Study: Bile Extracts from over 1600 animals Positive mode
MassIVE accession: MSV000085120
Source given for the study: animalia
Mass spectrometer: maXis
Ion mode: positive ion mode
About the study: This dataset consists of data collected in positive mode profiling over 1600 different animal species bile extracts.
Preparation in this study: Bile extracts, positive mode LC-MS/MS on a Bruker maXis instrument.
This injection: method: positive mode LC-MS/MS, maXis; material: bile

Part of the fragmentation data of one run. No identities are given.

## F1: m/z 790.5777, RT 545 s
	135.007 / 7
	146.984 / 10
	147.977 / 5
	158.964 / 7
	176.064 / 5
	184.076 / 100
	185.083 / 9
	200.954 / 11
	216.926 / 10
	218.921 / 4
	226.917 / 6
	226.953 / 32
	244.978 / 5
	271.979 / 4
	585.530 / 5
	731.501 / 13
	732.476 / 9
	788.651 / 4

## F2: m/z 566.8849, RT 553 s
	101.076 / 5
	158.966 / 56
	184.891 / 8
	200.941 / 5
	216.926 / 8
	226.889 / 10
	226.907 / 15
	226.954 / 100
	227.963 / 9
	294.863 / 6
	311.287 / 6
	312.320 / 5
	326.902 / 5
	412.253 / 5

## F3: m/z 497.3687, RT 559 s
	135.005 / 14
	140.078 / 6
	158.966 / 100
	222.980 / 7
	226.957 / 50
	318.802 / 9
	343.184 / 9
	455.309 / 5
	457.270 / 6
	457.339 / 7
	494.341 / 6
	494.445 / 7
	495.345 / 12
	495.559 / 9

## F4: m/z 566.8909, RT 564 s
	144.015 / 6
	158.967 / 59
	184.860 / 5
	221.919 / 4
	226.954 / 100
	228.958 / 4
	252.871 / 6
	310.313 / 7
	313.209 / 5
	485.368 / 5
	523.363 / 4
	524.401 / 7
	525.415 / 6
	526.413 / 6
	529.399 / 5
	564.407 / 4
	564.555 / 7

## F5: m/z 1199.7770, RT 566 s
	133.108 / 2
	216.903 / 2
	226.952 / 6
	352.892 / 2
	379.865 / 2
	430.914 / 2
	538.035 / 5
	550.893 / 2
	1197.681 / 2
	1197.775 / 7
	1197.859 / 2
	1199.780 / 100

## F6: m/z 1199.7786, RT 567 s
	226.934 / 2
	226.957 / 2
	300.907 / 2
	448.885 / 2
	463.095 / 1
	657.350 / 1
	1197.792 / 2
	1199.780 / 100

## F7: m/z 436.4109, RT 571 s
	129.082 / 6
	130.167 / 10
	135.026 / 6
	150.146 / 7
	162.053 / 9
	180.180 / 7
	184.892 / 21
	212.155 / 5
	306.279 / 6
	362.298 / 7
	362.342 / 10
	377.259 / 6
	390.414 / 8
	394.373 / 9
	436.410 / 100

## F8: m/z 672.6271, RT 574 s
	158.961 / 5
	200.953 / 25
	216.914 / 5
	226.960 / 5
	229.988 / 5
	244.210 / 5
	270.975 / 6
	316.988 / 6
	607.482 / 10
	637.427 / 6
	672.627 / 100

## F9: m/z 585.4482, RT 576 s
	158.965 / 7
	175.044 / 4
	176.065 / 6
	184.977 / 4
	216.898 / 4
	216.931 / 4
	226.949 / 10
	243.942 / 3
	244.978 / 7
	333.159 / 4
	334.964 / 3
	343.160 / 4
	378.159 / 3
	449.194 / 3
	511.380 / 5
	529.377 / 7
	541.476 / 4
	585.445 / 100

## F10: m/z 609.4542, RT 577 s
	134.024 / 6
	135.008 / 20
	158.996 / 5
	200.902 / 6
	200.954 / 67
	216.929 / 4
	218.920 / 4
	226.955 / 5
	272.973 / 5
	291.236 / 7
	336.925 / 9
	341.125 / 6
	341.214 / 100
	342.174 / 6
	342.216 / 16
	343.177 / 4
	569.381 / 6
	609.451 / 33

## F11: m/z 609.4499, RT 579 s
	134.022 / 3
	135.007 / 3
	158.963 / 2
	200.953 / 35
	291.232 / 4
	336.934 / 3
	341.115 / 3
	341.210 / 100
	342.215 / 22
	343.208 / 6
	609.446 / 26

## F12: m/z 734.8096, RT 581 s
	135.004 / 6
	158.969 / 44
	184.072 / 23
	200.954 / 21
	226.955 / 100
	227.901 / 6
	270.880 / 5
	270.983 / 17
	294.940 / 12
	323.914 / 7
	326.036 / 6
	340.958 / 6
	362.929 / 7
	392.887 / 8
	609.482 / 7
	691.521 / 7
	732.520 / 5
	732.583 / 10

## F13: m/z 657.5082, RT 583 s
	132.999 / 8
	158.963 / 11
	163.006 / 4
	190.913 / 4
	200.957 / 11
	216.924 / 24
	218.917 / 9
	226.956 / 29
	252.875 / 5
	254.979 / 4
	285.926 / 5
	317.166 / 7
	320.852 / 6
	654.461 / 8
	654.537 / 6
	655.476 / 12
	655.556 / 12
	657.505 / 100

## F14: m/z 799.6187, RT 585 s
	132.991 / 6
	158.967 / 12
	200.943 / 11
	226.954 / 59
	252.879 / 7
	256.970 / 8
	294.946 / 9
	357.256 / 7
	362.923 / 13
	431.274 / 44
	432.277 / 21
	449.290 / 13
	661.593 / 8
	672.626 / 8
	673.636 / 6
	797.537 / 8
	797.643 / 8
	799.620 / 100

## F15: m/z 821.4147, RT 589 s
	162.105 / 2
	216.931 / 3
	226.949 / 9
	294.928 / 2
	348.987 / 2
	685.206 / 3
	685.265 / 3
	685.433 / 100
	686.301 / 4
	686.436 / 58
	687.375 / 5
	687.438 / 18
	688.448 / 3
	703.396 / 2
	703.446 / 3

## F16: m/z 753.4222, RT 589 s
	158.963 / 3
	178.903 / 2
	216.919 / 6
	226.954 / 8
	275.035 / 2
	482.216 / 3
	496.241 / 3
	559.495 / 3
	685.257 / 3
	685.435 / 100
	686.246 / 4
	686.388 / 17
	686.442 / 54
	687.442 / 11
	726.415 / 4
	726.488 / 2
	749.582 / 3
	751.643 / 4

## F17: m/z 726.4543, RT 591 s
	685.433 / 100
	686.436 / 45
	687.442 / 12

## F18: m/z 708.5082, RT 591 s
	200.956 / 35
	216.926 / 16
	218.905 / 11
	226.952 / 25
	339.249 / 16
	439.204 / 15
	495.193 / 11
	495.266 / 100
	496.255 / 30
	551.279 / 15
	551.323 / 72
	552.334 / 28
	607.309 / 21
	607.387 / 49
	608.391 / 14
	639.525 / 14
	663.449 / 20
	664.442 / 12

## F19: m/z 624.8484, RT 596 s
	158.963 / 23
	200.957 / 10
	216.924 / 24
	218.907 / 10
	218.924 / 10
	226.951 / 44
	294.940 / 4
	311.291 / 6
	413.938 / 6
	415.954 / 5
	475.988 / 7
	477.982 / 9
	540.010 / 26
	558.007 / 11
	621.919 / 10
	622.027 / 100
	622.470 / 6
	623.033 / 20

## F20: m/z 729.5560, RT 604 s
	158.969 / 6
	226.955 / 9
	256.936 / 2
	320.864 / 3
	685.239 / 6
	685.436 / 100
	686.438 / 74
	687.432 / 18
	688.441 / 4
	726.458 / 2
	726.581 / 2
	726.648 / 2
	727.455 / 6
	727.612 / 3
	727.638 / 3
	729.557 / 42

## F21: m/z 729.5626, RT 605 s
	134.998 / 5
	158.969 / 4
	161.015 / 2
	178.092 / 3
	216.924 / 4
	226.943 / 5
	324.891 / 2
	685.242 / 3
	685.435 / 100
	686.438 / 69
	687.439 / 22
	703.385 / 3
	703.424 / 2
	726.444 / 2
	727.461 / 4
	727.561 / 5
	727.621 / 8
	729.560 / 94

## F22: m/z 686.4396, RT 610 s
	158.966 / 7
	207.077 / 2
	216.932 / 4
	226.952 / 15
	359.244 / 3
	550.483 / 2
	561.036 / 2
	683.380 / 3
	683.467 / 3
	683.551 / 6
	683.719 / 3
	684.411 / 2
	684.523 / 2
	684.577 / 3
	684.674 / 2
	686.442 / 100

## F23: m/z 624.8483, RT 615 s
	158.956 / 7
	188.014 / 7
	200.959 / 8
	216.919 / 15
	218.916 / 9
	226.952 / 39
	228.948 / 6
	393.970 / 6
	475.997 / 7
	477.985 / 17
	539.969 / 6
	540.006 / 17
	541.005 / 5
	557.961 / 6
	558.010 / 11
	622.032 / 100
	622.978 / 7
	623.034 / 31

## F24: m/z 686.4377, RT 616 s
	158.966 / 6
	167.056 / 12
	216.927 / 10
	218.918 / 6
	225.045 / 7
	226.920 / 7
	226.951 / 13
	298.025 / 8
	299.020 / 9
	299.062 / 8
	319.220 / 8
	355.073 / 9
	359.028 / 17
	429.091 / 16
	430.102 / 7
	683.604 / 6
	684.600 / 7
	686.437 / 100

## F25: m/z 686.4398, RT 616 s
	135.002 / 7
	158.971 / 12
	167.062 / 8
	168.083 / 6
	200.951 / 5
	216.929 / 10
	226.952 / 11
	239.096 / 7
	240.091 / 6
	244.974 / 5
	299.066 / 6
	431.076 / 5
	683.589 / 9
	684.547 / 12
	686.433 / 100

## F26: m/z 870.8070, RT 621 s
	158.969 / 14
	200.963 / 7
	216.932 / 8
	226.869 / 6
	226.955 / 100
	227.957 / 6
	294.912 / 5
	294.940 / 12
	336.916 / 6
	354.872 / 7
	362.929 / 19
	430.910 / 12
	431.889 / 7
	460.881 / 6
	667.551 / 8
	800.619 / 10
	867.723 / 6
	867.766 / 6

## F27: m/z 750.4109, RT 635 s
	158.971 / 12
	200.956 / 4
	216.928 / 8
	218.923 / 4
	226.956 / 20
	254.988 / 4
	270.980 / 8
	379.233 / 5
	629.496 / 4
	709.238 / 7
	709.383 / 100
	710.385 / 37
	711.260 / 6
	711.383 / 44
	712.353 / 11
	712.384 / 13
	748.656 / 4
	750.414 / 8

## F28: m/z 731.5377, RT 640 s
	135.008 / 8
	158.948 / 11
	158.969 / 25
	184.078 / 21
	226.950 / 63
	258.938 / 7
	294.928 / 7
	326.897 / 8
	362.910 / 8
	663.549 / 100
	664.457 / 9
	664.568 / 29
	665.454 / 6
	666.527 / 6
	687.444 / 8
	727.477 / 8
	728.485 / 13
	731.542 / 7

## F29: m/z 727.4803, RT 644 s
	135.012 / 8
	158.971 / 12
	200.952 / 9
	216.927 / 11
	218.923 / 6
	226.955 / 27
	270.978 / 6
	317.038 / 6
	318.962 / 6
	327.063 / 5
	525.165 / 6
	663.530 / 5
	685.435 / 56
	686.450 / 24
	687.418 / 7
	725.488 / 6
	725.632 / 7
	727.482 / 100

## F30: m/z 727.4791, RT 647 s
	158.972 / 3
	175.147 / 2
	226.905 / 2
	226.961 / 4
	230.926 / 2
	235.051 / 2
	252.968 / 2
	320.858 / 2
	409.003 / 2
	674.235 / 3
	685.425 / 19
	686.418 / 7
	725.459 / 3
	725.553 / 4
	725.612 / 3
	725.659 / 3
	727.480 / 100
